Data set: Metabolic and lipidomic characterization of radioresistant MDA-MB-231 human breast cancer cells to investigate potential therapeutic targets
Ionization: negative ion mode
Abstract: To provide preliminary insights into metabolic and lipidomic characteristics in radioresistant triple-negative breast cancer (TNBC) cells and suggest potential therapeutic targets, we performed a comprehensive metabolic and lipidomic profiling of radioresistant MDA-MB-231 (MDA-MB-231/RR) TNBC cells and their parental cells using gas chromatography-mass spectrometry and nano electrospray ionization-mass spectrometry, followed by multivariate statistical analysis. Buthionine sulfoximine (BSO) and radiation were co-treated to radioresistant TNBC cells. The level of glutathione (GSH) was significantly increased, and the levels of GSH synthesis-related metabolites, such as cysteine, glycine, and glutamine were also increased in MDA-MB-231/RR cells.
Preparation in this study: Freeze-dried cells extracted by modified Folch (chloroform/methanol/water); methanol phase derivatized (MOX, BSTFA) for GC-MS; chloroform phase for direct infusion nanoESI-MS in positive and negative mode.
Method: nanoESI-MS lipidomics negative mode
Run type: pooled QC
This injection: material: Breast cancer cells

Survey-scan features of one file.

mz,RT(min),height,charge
609.2,1.84,7.1e3,-
508.3,1.84,3.5e3,-
693.6,1.84,3.3e3,-
509.1,1.84,6.0e3,-
538.8,1.84,4.4e3,-
567.8,1.84,4.1e3,-
549.2,1.84,3.7e3,-
883.4,1.84,3.5e3,-
831.4,1.84,3.0e3,-
588.0,1.84,5.8e3,-
1065.8,1.84,4.3e3,-
552.2,1.84,4.2e3,-
762.3,1.84,3.9e3,-
861.6,1.84,3.9e3,-
592.9,1.84,3.4e3,-
812.5,1.84,3.3e3,-
604.6,1.84,3.0e3,-
595.4,1.84,6.8e3,-
606.7,1.84,5.4e3,-
773.7,1.84,3.3e3,-
773.5,1.84,3.3e3,-
1070.5,1.84,3.3e3,-
508.0,1.84,3.0e3,-
789.7,1.85,5.7e3,-
577.8,1.85,5.4e3,-
576.0,1.85,5.0e3,-
888.6,1.85,4.1e3,-
749.7,1.85,3.0e3,-
789.4,1.85,7.3e3,1
835.5,1.85,5.9e3,-
809.0,1.85,5.3e3,-
863.8,1.85,4.8e3,-
776.6,1.85,4.1e3,-
550.2,1.85,3.8e3,-
832.6,1.85,3.4e3,-
1038.7,1.85,3.3e3,-
1013.8,1.85,3.0e3,-
886.6,1.85,7.3e3,-
578.1,1.85,7.1e3,-
556.9,1.85,4.5e3,-
819.4,1.85,4.3e3,-
557.9,1.85,3.5e3,-
634.9,1.85,3.0e3,-
595.1,1.85,6.5e3,-
721.6,1.85,3.5e3,-
750.7,1.85,3.3e3,-
642.0,1.85,3.2e3,-
1059.5,1.85,3.1e3,-
836.5,1.85,4.0e3,-
792.4,1.85,3.4e3,-
626.2,1.85,3.1e3,-
567.6,1.85,3.0e3,-
607.2,1.86,5.0e3,-
617.0,1.86,5.0e3,-
784.7,1.86,4.8e3,-
766.5,1.86,3.5e3,-
884.6,1.86,3.3e3,-
844.5,1.86,3.3e3,-
832.3,1.86,3.3e3,-
1041.0,1.86,3.1e3,-
590.9,1.86,3.0e3,-
582.3,1.86,7.2e3,-
606.4,1.86,5.2e3,-
888.6,1.86,4.5e3,1
618.0,1.86,4.3e3,-
540.2,1.86,4.0e3,-
764.5,1.86,3.5e3,-
577.0,1.86,3.4e3,-
569.1,1.86,3.4e3,-
816.6,1.86,3.0e3,1
832.8,1.86,2.9e3,-
835.2,1.86,2.9e3,-
592.0,1.86,5.7e3,-
748.5,1.86,5.4e3,-
580.5,1.86,5.1e3,-
819.4,1.86,4.3e3,-
750.5,1.86,4.2e3,-
589.8,1.86,4.1e3,-
804.6,1.86,3.4e3,-
791.5,1.86,3.2e3,-
552.3,1.86,3.2e3,-
620.8,1.86,3.0e3,-
549.2,1.86,2.8e3,-
622.2,1.86,2.8e3,-
539.9,1.86,4.0e3,-
1041.8,1.86,4.0e3,-
719.7,1.86,3.6e3,-
510.3,1.86,3.6e3,-
1012.3,1.86,3.0e3,-
608.3,1.86,7.1e3,-
600.1,1.86,4.3e3,-
833.6,1.86,3.9e3,-
599.7,1.86,3.6e3,-
648.1,1.86,3.2e3,1
759.0,1.87,5.1e3,-
617.9,1.87,3.0e3,-
638.3,1.87,3.0e3,-
580.3,1.87,5.2e3,-
590.4,1.87,5.1e3,-
1066.3,1.87,3.3e3,-
889.6,1.87,2.9e3,-
1038.7,1.87,2.8e3,-
592.5,1.87,4.7e3,-
551.1,1.87,4.2e3,-
617.2,1.87,4.1e3,-
594.8,1.87,3.9e3,-
510.3,1.87,3.7e3,-
635.0,1.87,3.2e3,-
718.6,1.87,6.3e3,-
774.5,1.87,3.4e3,-
1042.1,1.87,3.3e3,-
551.3,1.87,3.1e3,-
618.3,1.87,2.8e3,-
863.6,1.88,6.5e3,-
568.3,1.88,5.6e3,-
577.2,1.88,3.4e3,-
550.9,1.88,3.3e3,-
618.9,1.88,2.8e3,-
561.5,1.88,7.1e3,-
722.6,1.88,4.0e3,-
633.1,1.88,3.7e3,-
615.4,1.88,3.3e3,-
1063.5,1.88,2.9e3,-
637.2,1.88,2.8e3,-
1069.0,1.88,3.4e3,1
616.4,1.88,5.0e3,-
812.7,1.88,3.0e3,-
596.2,1.88,6.4e3,-
538.2,1.88,6.3e3,-
607.4,1.88,5.5e3,-
746.5,1.88,3.4e3,-
776.7,1.88,3.3e3,-
818.4,1.89,6.8e3,-
592.1,1.89,6.1e3,1
834.6,1.89,4.0e3,-
864.6,1.89,3.7e3,-
1086.5,1.89,3.3e3,-
766.5,1.89,3.1e3,-
1036.7,1.89,2.8e3,-
610.6,1.89,6.8e3,-
887.7,1.89,6.8e3,-
1072.6,1.89,3.3e3,-
820.5,1.89,3.0e3,1
511.1,1.89,5.1e3,-
613.3,1.89,4.5e3,-
613.6,1.89,4.0e3,-
792.4,1.89,3.5e3,-
637.0,1.89,3.3e3,-
549.7,1.89,3.3e3,-
565.7,1.89,7.0e3,-
588.9,1.89,4.4e3,-
595.1,1.89,6.8e3,-
596.4,1.89,6.6e3,-
863.6,1.89,6.2e3,1
1066.6,1.89,4.2e3,-
539.6,1.89,3.3e3,-
817.9,1.89,3.2e3,-
883.6,1.89,3.1e3,-
765.5,1.89,3.0e3,-
783.6,1.89,2.9e3,-
1038.0,1.89,2.8e3,-
757.9,1.90,4.4e3,-
579.9,1.90,3.8e3,-
591.1,1.90,3.7e3,-
762.7,1.90,3.6e3,-
567.7,1.90,3.5e3,-
540.4,1.90,3.2e3,-
1036.3,1.90,3.0e3,-
606.7,1.90,4.6e3,-
758.2,1.90,4.6e3,-
784.7,1.90,3.8e3,-
552.5,1.90,3.7e3,-
1014.4,1.90,3.5e3,1
804.4,1.90,3.2e3,-
1060.2,1.90,2.9e3,-
533.5,1.90,2.8e3,-
789.5,1.90,6.6e3,-
747.4,1.90,6.1e3,-
511.3,1.90,4.7e3,-
831.2,1.90,4.1e3,-
575.6,1.90,3.5e3,-
1041.2,1.90,3.2e3,-
554.2,1.90,3.0e3,-
539.0,1.90,6.6e3,-
719.6,1.91,5.1e3,-
600.2,1.91,4.5e3,-
592.8,1.91,3.6e3,-
550.7,1.91,3.0e3,-
774.8,1.91,2.8e3,-
588.0,1.91,4.6e3,-
1069.5,1.91,3.2e3,-
632.7,1.91,4.3e3,-
552.2,1.91,3.6e3,-
718.2,1.91,2.8e3,-
512.3,1.91,2.8e3,-
606.7,1.91,4.4e3,-
809.7,1.91,4.0e3,-
862.6,1.91,3.9e3,-
591.5,1.91,3.1e3,-
832.2,1.91,3.1e3,-
